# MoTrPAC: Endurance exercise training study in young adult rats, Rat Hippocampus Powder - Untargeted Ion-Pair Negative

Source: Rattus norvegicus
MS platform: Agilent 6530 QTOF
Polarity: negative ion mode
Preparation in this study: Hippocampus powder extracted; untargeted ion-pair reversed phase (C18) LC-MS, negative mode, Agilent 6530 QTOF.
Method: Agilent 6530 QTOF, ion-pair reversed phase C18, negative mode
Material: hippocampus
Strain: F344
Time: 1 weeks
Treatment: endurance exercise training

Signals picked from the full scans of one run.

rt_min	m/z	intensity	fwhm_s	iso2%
7.74	639.000	1.2e3	9	-
7.74	511.226	1.0e3	6	-
7.74	793.033	9.1e2	6	-
7.76	823.047	2.5e3	6	-
7.76	527.011	1.9e3	12	-
7.76	570.078	1.5e3	7	-
7.76	1015.025	1.3e3	4	-
7.76	1105.066	1.0e3	6	-
7.76	584.997	9.9e2	13	-
7.76	943.003	9.6e2	4	-
7.77	548.095	3.2e3	7	-
7.77	268.916	3.1e3	11	-
7.77	801.064	2.6e3	5	-
7.77	733.013	1.4e3	7	-
7.77	830.108	1.2e3	6	-
7.77	96.970	1.2e3	12	-
7.79	451.002	3.4e3	6	-
7.79	711.031	1.8e3	6	-
7.79	777.028	9.8e2	14	-
7.81	535.980	1.1e3	5	-
7.81	467.054	1.0e3	19	-
7.84	775.038	2.3e3	7	-
7.84	536.993	1.6e3	5	-
7.84	797.020	1.5e3	7	-
7.84	627.021	1.3e3	9	-
7.84	988.999	1.2e3	6	-
7.84	791.090	9.7e2	7	-
7.86	702.135	2.5e3	5	-
7.86	599.984	1.9e3	7	-
7.86	524.982	1.8e3	7	-
7.86	876.995	1.4e3	5	-
7.86	945.039	1.1e3	7	-
7.86	705.979	1.0e3	7	-
7.87	861.026	4.1e3	6	-
7.87	422.954	3.9e3	7	-
7.87	767.023	3.1e3	6	-
7.87	1185.059	2.5e3	6	-
7.87	429.988	2.3e3	6	-
7.87	1031.027	2.0e3	6	-
7.87	553.047	1.8e3	7	-
